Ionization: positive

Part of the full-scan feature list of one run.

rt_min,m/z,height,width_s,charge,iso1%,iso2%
1.94,308.685,4.5e3,3,2,53,-
1.94,449.732,4.2e3,2,2,47,-
1.94,600.068,3.6e3,2,-,-,-
1.94,624.128,2.6e3,3,-,-,-
1.95,285.169,6.9e3,2,2,36,-
1.95,440.967,6.8e3,2,-,-,-
1.95,587.619,6.0e3,2,3,87,-
1.95,441.217,5.9e3,2,-,-,-
1.95,467.058,5.2e3,2,-,-,-
1.95,448.087,4.9e3,2,2,40,-
1.95,581.097,4.1e3,3,2,47,-
1.95,450.452,3.3e3,2,2,40,-
1.95,604.615,3.0e3,3,2,45,-
1.95,624.118,2.9e3,3,2,61,-
1.95,450.702,2.7e3,2,-,-,-
1.96,240.102,9.0e3,2,1,19,-
1.96,459.599,8.8e3,2,2,35,-
1.96,257.975,8.0e3,4,-,-,-
1.96,392.711,5.9e3,2,2,38,-
1.96,401.213,5.9e3,2,1,22,-
1.96,381.721,4.6e3,2,2,52,-
1.96,478.575,4.4e3,3,-,-,-
1.96,612.612,3.7e3,4,2,52,-
1.96,631.584,2.8e3,3,2,62,-
1.96,587.265,2.7e3,2,-,-,-
1.96,751.384,6.3e3,2,1,29,-
1.96,398.177,4.2e3,2,2,43,-
1.96,451.603,3.7e3,2,-,-,-
1.97,264.095,6.9e3,3,-,-,-
1.97,526.182,6.2e3,2,1,20,-
1.97,140.998,4.9e3,2,-,-,-
1.97,447.551,4.4e3,2,-,-,-
1.97,856.139,3.8e3,2,1,36,-
1.97,335.515,2.8e3,2,-,-,-
1.97,350.218,2.6e3,2,-,-,-
1.97,306.542,1.0e4,2,2,27,-
1.97,342.166,6.9e3,2,1,17,-
1.97,612.081,5.5e3,5,-,-,-
1.97,346.962,4.7e3,2,2,42,-
1.97,347.215,3.6e3,2,-,-,-
1.97,255.605,3.1e3,2,-,-,-
1.97,359.193,3.1e3,3,-,-,-
1.97,880.155,2.9e3,2,1,32,-
1.97,462.279,2.7e3,2,-,-,-
1.97,481.204,2.7e3,2,-,-,-
1.98,315.547,4.6e3,2,-,-,-
1.98,552.736,2.9e3,2,2,46,-
1.98,305.084,6.5e3,2,-,-,-
1.98,590.121,5.0e3,2,-,-,-
1.98,452.097,4.9e3,2,2,38,-
1.98,430.202,4.0e3,3,-,-,-
1.98,471.071,3.7e3,3,-,-,-
1.98,378.132,3.7e3,2,-,-,-
1.98,506.212,3.4e3,2,2,49,-
1.98,419.215,2.9e3,2,-,-,-
1.99,509.219,1.6e4,2,2,51,-
1.99,328.698,1.2e4,2,1,10,-
1.99,487.238,9.5e3,2,2,47,-
1.99,408.220,8.5e3,2,2,37,-
1.99,523.224,7.9e3,2,2,53,-
1.99,498.230,6.8e3,2,2,52,-
1.99,534.217,6.3e3,2,2,55,-
1.99,265.080,5.0e3,4,-,-,-
1.99,329.194,4.9e3,3,2,25,-
1.99,266.160,4.1e3,3,-,-,-
1.99,465.706,3.5e3,2,-,-,-
1.99,520.211,3.3e3,2,2,55,-
1.99,350.703,3.2e3,2,2,42,-
1.99,479.064,2.7e3,2,-,-,-
1.99,204.043,2.6e3,4,-,-,-
1.99,192.065,3.4e3,2,-,-,-
2.00,237.087,1.6e4,2,-,-,-
2.00,370.204,5.6e3,2,3,51,-
2.00,146.058,5.1e3,2,-,-,-
2.00,174.054,3.3e3,3,-,-,-
2.00,573.256,3.2e3,2,-,-,-
2.00,231.907,3.6e3,5,-,-,-
2.00,526.601,3.3e3,2,-,-,-
2.00,427.751,3.1e3,2,-,-,-
2.01,600.346,1.4e4,2,1,26,-
2.01,601.767,6.8e3,2,2,54,-
2.01,565.778,4.2e3,3,2,49,-
2.01,622.322,3.6e3,2,-,-,-
2.01,529.313,3.3e3,3,-,-,-
2.01,613.260,3.1e3,2,-,-,-
2.01,546.804,1.4e4,2,2,52,-
2.01,377.522,4.6e3,2,3,59,-
2.01,586.322,4.1e3,2,-,-,-
2.01,238.153,2.9e3,2,-,-,-
2.02,318.879,9.1e3,2,-,-,-
2.02,88.022,8.6e3,1,-,-,-
2.02,231.908,8.0e3,17,-,-,-
2.02,77.039,7.8e3,2,-,-,-
2.02,280.098,7.2e3,2,-,-,-
2.02,337.201,6.0e3,3,-,-,-
2.02,100.112,5.7e3,1,-,-,-
2.02,101.950,4.5e3,2,-,-,-
2.02,317.056,3.2e3,2,-,-,-
2.02,381.700,1.1e4,2,-,-,-
2.02,290.944,9.8e3,114,-,-,-
2.02,374.881,5.1e3,2,3,96,-
2.02,495.764,3.8e3,2,-,-,-
2.03,185.022,1.2e4,83,-,-,-
2.03,370.731,8.2e3,2,-,-,-
2.03,239.969,5.9e3,2,-,-,-
2.04,427.223,3.6e3,2,-,-,-
2.04,236.986,3.2e3,2,-,-,-
2.04,326.151,2.9e3,2,-,-,-
2.04,146.029,2.6e3,17,-,-,-
2.05,145.001,4.3e3,20,-,-,-
2.05,271.913,3.3e3,6,-,-,-
2.05,259.153,2.9e3,3,-,-,-
2.05,427.750,5.9e3,2,2,48,-
2.05,247.128,4.3e3,2,-,-,-
2.05,337.195,3.4e3,2,-,-,-
2.06,273.061,1.1e4,2,-,-,-
2.06,257.979,1.1e4,21,-,-,-
2.06,438.741,8.1e3,2,2,49,-
2.06,137.046,7.8e3,2,-,-,-
2.06,255.598,6.6e3,2,-,-,-
2.06,258.130,3.2e3,9,-,-,-
2.06,400.207,3.1e3,2,2,42,-
2.07,276.181,5.9e3,2,-,-,-
2.07,295.126,5.6e3,2,1,16,-
2.07,572.765,5.1e3,3,2,39,-
2.07,572.516,4.6e3,3,2,68,-
2.07,495.259,3.9e3,3,-,-,-
2.08,360.201,1.3e4,2,3,55,-
2.08,572.770,4.6e3,3,2,43,-
2.08,395.903,3.7e3,2,3,65,-
2.08,204.045,3.0e3,44,-,-,-
2.08,318.166,1.1e4,2,2,31,-
2.08,635.325,4.1e3,2,1,31,-
2.08,340.149,3.5e3,2,-,-,-
2.08,679.281,3.3e3,2,-,-,-
2.08,539.790,2.8e3,3,2,70,-
2.09,469.725,4.7e3,2,-,-,-
2.09,525.245,3.6e3,2,1,29,-
2.09,539.799,3.1e3,3,-,-,-
2.09,480.714,2.7e3,2,2,57,-
2.09,241.995,2.6e3,11,-,-,-
2.10,387.668,4.2e3,2,2,43,-
2.10,302.194,3.4e3,2,-,-,-
2.10,403.718,3.2e3,2,2,42,-
2.10,304.131,3.6e3,5,-,-,-
2.10,221.656,3.2e3,2,-,-,-
2.10,383.025,3.1e3,3,-,-,-
2.11,195.121,8.9e3,2,-,-,-
2.11,242.100,5.9e3,2,-,-,-
2.11,236.992,3.2e3,2,-,-,-
2.11,195.123,8.6e3,2,-,-,-
2.11,233.077,7.0e3,2,-,-,-
2.11,279.667,4.1e3,3,-,-,-
2.11,348.173,3.1e3,3,-,-,-
2.13,449.206,3.9e3,2,1,48,-
2.13,126.989,3.8e3,22,-,-,-
2.13,258.130,3.2e3,9,-,-,-
2.13,282.903,2.8e3,6,-,-,-
2.14,252.071,2.2e4,2,-,-,-
2.14,406.098,3.1e3,2,-,-,-
2.14,468.066,3.1e3,2,-,-,-
2.14,422.062,2.8e3,2,-,-,-
2.15,409.171,6.8e3,2,-,-,-
2.15,425.682,5.6e3,2,2,41,-
2.15,578.304,4.9e3,2,-,-,-
2.15,300.688,3.8e3,2,2,39,-
2.15,414.692,3.6e3,2,-,-,-
2.15,402.211,3.2e3,2,2,42,-
2.15,247.128,1.4e4,2,1,12,-
2.15,424.194,1.2e4,2,2,43,-
2.15,803.411,3.5e3,2,1,35,-
2.15,413.205,3.4e3,2,2,56,-
2.15,495.055,3.1e3,2,-,-,-
2.15,414.686,3.1e3,2,2,61,-
2.15,201.123,3.0e3,3,-,-,-
2.16,450.263,5.9e3,2,2,57,-
2.16,236.992,2.9e3,3,-,-,-
2.16,416.875,2.6e3,3,3,83,-
2.17,424.540,3.3e3,2,-,-,-
2.17,646.792,3.3e3,2,1,27,-
2.17,431.533,1.3e4,2,3,65,-
2.17,635.801,1.0e4,2,2,56,-
2.17,624.812,5.3e3,2,2,53,-
2.17,271.916,3.4e3,6,-,-,-
2.18,202.014,6.3e3,106,-,-,-
2.18,236.070,4.6e3,3,-,-,-
2.18,329.200,3.3e3,2,-,-,-
2.18,390.214,2.8e3,2,-,-,-
2.18,218.977,2.7e3,2,-,-,-
2.18,195.965,3.1e3,7,-,-,-
2.19,274.965,4.3e3,33,-,-,-
2.19,647.295,3.1e3,3,1,27,-
2.19,406.235,2.7e3,2,3,67,-
2.19,349.146,2.6e3,3,2,49,-
2.19,408.883,6.0e3,3,3,72,-
2.19,70.013,5.8e3,88,-,-,-
2.19,343.127,4.4e3,2,2,33,-
2.19,378.211,3.3e3,2,2,40,-
2.19,282.907,3.2e3,6,-,-,-
2.19,195.961,3.0e3,31,-,-,-
2.19,230.889,2.7e3,95,-,-,-
2.20,207.111,8.8e3,2,1,12,-
2.20,218.151,5.4e3,83,-,-,-
2.20,312.191,3.0e3,2,-,-,-
2.20,378.217,2.8e3,3,2,47,-
2.20,139.018,1.3e4,130,-,-,-
2.20,389.238,6.0e3,2,-,-,-
2.20,201.043,4.6e3,2,-,-,-
2.21,454.190,2.8e3,2,2,53,-
2.21,460.723,3.4e3,2,2,51,-
2.22,432.701,5.1e3,2,2,43,-
2.22,334.158,4.1e3,2,-,-,-
2.22,217.101,2.8e3,4,-,-,-
2.22,173.081,2.7e3,3,-,-,-
2.22,646.321,2.7e3,2,2,73,-
2.22,449.246,2.7e3,2,3,70,-
2.22,163.121,2.7e3,2,-,-,-
2.22,297.170,1.9e4,2,2,33,-
2.22,254.138,3.7e3,2,-,-,-
2.22,373.202,3.5e3,2,-,-,-
2.22,483.258,2.9e3,2,-,-,-
2.22,446.261,2.8e3,2,1,32,-
2.22,372.706,2.8e3,2,-,-,-
2.23,228.100,4.6e3,2,-,-,-
2.23,373.208,3.7e3,3,-,-,-
2.23,593.326,3.5e3,2,-,-,-
2.23,538.240,2.8e3,2,-,-,-
2.23,258.133,2.7e3,4,-,-,-
2.23,365.213,1.6e4,2,2,37,-
2.23,118.123,6.0e3,22,-,-,-
2.23,472.758,3.9e3,2,2,56,-
2.23,236.992,3.0e3,5,-,-,-
2.23,517.263,2.7e3,3,-,-,-
2.24,485.360,5.5e3,3,-,-,-
2.24,420.254,3.0e3,3,-,-,-
2.26,305.102,4.2e3,2,-,-,-
2.26,391.228,8.7e3,2,3,52,-
2.27,229.155,1.2e4,3,-,-,-
2.27,515.740,3.6e3,2,2,61,-
2.27,270.191,5.9e3,3,-,-,-
2.27,545.285,4.9e3,2,1,26,-
2.27,304.180,3.0e3,2,-,-,-
2.28,462.216,4.0e3,2,3,54,-
2.28,553.955,2.7e3,2,3,93,-
2.28,454.739,4.5e3,2,2,37,-
2.28,383.560,4.4e3,2,3,68,-
2.29,142.976,1.4e4,24,-,-,-
2.29,579.274,4.5e3,2,-,-,-
2.29,659.330,4.1e3,2,1,31,-
2.29,500.924,4.0e3,3,3,71,-
2.29,439.188,4.6e3,3,3,56,-
2.29,340.685,3.5e3,3,2,43,-
2.29,625.301,2.8e3,2,-,-,-
2.29,424.251,2.8e3,3,3,65,-
2.30,636.296,1.4e4,2,2,64,-
2.30,136.062,1.3e4,5,-,-,-
2.30,647.287,8.3e3,3,2,71,-
2.30,239.966,7.7e3,17,-,-,-
2.30,201.111,3.9e3,2,-,-,-
2.30,658.276,3.3e3,2,2,57,-
2.30,271.916,3.2e3,3,-,-,-
2.30,655.268,3.2e3,2,2,72,-
2.30,544.056,7.9e3,2,2,34,-
2.30,561.816,6.4e3,2,-,-,-
2.30,320.078,5.6e3,5,-,-,-
2.30,588.818,4.6e3,2,-,-,-
2.30,230.141,4.6e3,6,-,-,-
2.30,724.736,4.1e3,3,3,122,-
2.30,588.566,3.9e3,2,2,83,-
2.30,353.222,3.0e3,3,-,-,-
2.31,477.256,7.2e3,2,3,75,-
2.31,543.809,6.5e3,2,2,79,-
2.31,561.564,4.9e3,2,2,83,-
2.31,571.058,4.1e3,3,2,54,-
2.31,571.308,3.9e3,3,-,-,-
2.31,375.185,3.9e3,4,-,-,-
2.31,353.218,3.1e3,4,-,-,-
2.31,494.009,3.0e3,3,-,-,-
2.31,570.807,2.6e3,2,1,45,-
2.31,330.200,4.6e3,3,-,-,-
2.31,568.745,3.5e3,2,-,-,-
2.31,524.959,3.3e3,2,-,-,-
2.31,393.970,3.0e3,2,2,43,-
2.32,569.319,7.4e3,2,-,-,-
2.32,569.069,5.7e3,3,2,84,-
2.32,551.561,4.7e3,2,-,-,-
2.32,557.756,4.4e3,2,2,58,-
2.32,551.308,4.1e3,2,-,-,-
2.32,758.421,3.1e3,2,3,109,-
2.32,394.226,2.9e3,3,-,-,-
2.32,734.740,2.8e3,2,3,148,-
2.32,589.297,4.7e3,2,2,64,-
2.32,494.258,3.7e3,4,2,49,-
2.32,258.130,2.8e3,2,-,-,-
2.32,463.740,2.8e3,2,-,-,-
2.33,346.222,1.3e4,2,1,17,-
2.33,276.181,6.5e3,1,-,-,-
2.33,434.572,3.8e3,3,3,75,-
2.33,348.177,2.9e3,3,-,-,-
2.33,166.122,3.6e3,2,-,-,-
2.33,417.905,2.7e3,2,3,104,-
2.34,143.074,2.0e4,2,-,-,-
2.34,159.092,1.8e4,2,-,-,-
2.34,132.081,1.6e4,2,1,16,-
2.34,117.058,1.6e4,2,-,-,-
2.34,188.318,1.5e4,1,-,-,-
2.34,115.055,1.5e4,2,1,15,-
2.34,622.829,1.1e4,3,-,-,-
2.34,130.064,1.1e4,2,1,15,-
2.34,142.065,9.4e3,2,-,-,-
2.34,373.002,9.3e3,2,-,-,-
2.34,306.039,8.8e3,2,-,-,-
2.34,178.134,8.8e3,2,1,12,-
2.34,590.653,6.2e3,2,3,61,-
2.34,284.071,6.2e3,2,-,-,-
2.34,145.084,6.1e3,2,-,-,-
2.34,447.134,5.9e3,2,-,-,-
2.34,442.991,5.6e3,2,2,50,-
2.34,505.654,4.4e3,3,-,-,-
2.34,160.075,4.0e3,2,-,-,-
2.34,548.938,4.0e3,2,3,103,-
2.34,505.455,4.0e3,3,-,-,-
2.34,329.193,3.6e3,3,3,52,-
2.34,193.521,3.4e3,2,-,-,-
2.34,290.057,3.4e3,2,-,-,-
2.34,391.013,3.3e3,3,-,-,-
2.34,311.032,3.2e3,2,-,-,-
2.34,505.851,3.2e3,3,-,-,-
2.34,586.300,3.0e3,2,2,49,-
2.34,796.293,1.5e4,2,1,32,7
2.34,498.063,1.5e4,3,-,-,-
2.34,497.861,1.1e4,2,-,-,-
2.34,631.814,6.6e3,3,2,50,-
2.34,498.466,5.6e3,3,-,-,-
2.34,631.566,5.5e3,3,2,88,-
2.34,829.096,5.4e3,3,3,135,-
2.34,623.078,4.8e3,3,-,-,-
2.34,341.014,3.2e3,3,-,-,-
2.34,493.286,2.7e3,2,-,-,-
2.35,498.268,1.0e4,3,-,-,-
2.35,261.143,5.0e3,1,-,-,-
2.35,366.186,3.4e3,2,3,58,-
2.35,416.249,1.8e4,2,2,38,-
2.35,590.315,1.1e4,3,-,-,-
2.35,654.341,3.9e3,2,-,-,-
2.35,472.450,2.8e3,3,-,-,-
2.36,639.834,5.3e3,3,2,88,-
2.36,590.061,5.1e3,3,-,-,-
2.36,590.810,3.0e3,3,-,-,-
2.36,548.775,2.8e3,3,-,-,-
2.36,356.195,2.8e3,3,-,-,-
2.36,529.275,2.7e3,3,-,-,-
2.37,640.085,5.0e3,3,2,41,-
2.37,708.365,4.2e3,3,2,46,-
2.37,531.182,3.9e3,2,2,43,-
2.37,439.241,3.4e3,2,3,102,-
2.37,512.270,3.0e3,3,-,-,-
2.37,239.966,7.4e3,2,-,-,-
2.37,405.602,6.5e3,3,2,37,-
2.37,378.640,5.3e3,2,2,45,-
2.38,367.654,5.2e3,2,2,31,-
2.38,543.317,4.9e3,3,1,40,-
2.38,236.073,3.8e3,6,-,-,-
2.38,302.194,3.3e3,3,-,-,-
2.38,218.974,2.9e3,14,-,-,-
2.38,475.253,1.9e4,2,2,48,-
2.38,475.503,1.7e4,2,-,-,-
2.38,633.334,1.5e4,3,3,103,-
2.38,441.331,1.3e4,2,-,-,-
2.38,221.169,7.8e3,2,2,23,-
2.38,484.991,5.0e3,2,-,-,-
2.38,476.004,4.3e3,3,-,-,-
2.38,493.772,3.5e3,2,-,-,-
2.38,494.016,3.2e3,2,-,-,-
2.38,114.091,2.7e3,3,-,-,-
2.39,682.252,6.7e3,2,-,-,-
2.39,658.837,5.8e3,5,2,71,-
2.39,484.739,5.2e3,3,2,59,-
2.39,379.630,5.0e3,2,-,-,-
2.39,281.113,4.8e3,2,-,-,-
2.39,645.981,3.6e3,3,3,105,-
2.39,718.046,3.1e3,2,3,112,-
2.39,236.992,2.8e3,5,-,-,-
2.39,682.039,8.4e3,2,3,110,-
2.39,532.780,3.1e3,3,-,-,-
2.39,130.018,2.7e3,2,-,-,-
2.39,534.288,2.7e3,3,-,-,-
2.39,493.765,2.7e3,5,-,-,-
2.40,509.608,5.4e3,2,3,87,-
2.40,448.257,4.3e3,3,-,-,-
2.40,443.237,3.2e3,3,2,61,-
2.40,186.036,3.0e3,130,-,-,-
2.40,692.041,5.9e3,3,3,107,-
2.40,456.235,3.9e3,2,2,54,-
2.40,459.242,3.5e3,3,2,55,-
2.40,590.983,3.5e3,3,3,59,-
2.40,507.517,3.0e3,3,2,43,-
2.40,443.489,2.8e3,2,-,-,-
2.40,241.995,2.7e3,4,-,-,-
2.40,448.750,2.7e3,2,-,-,-
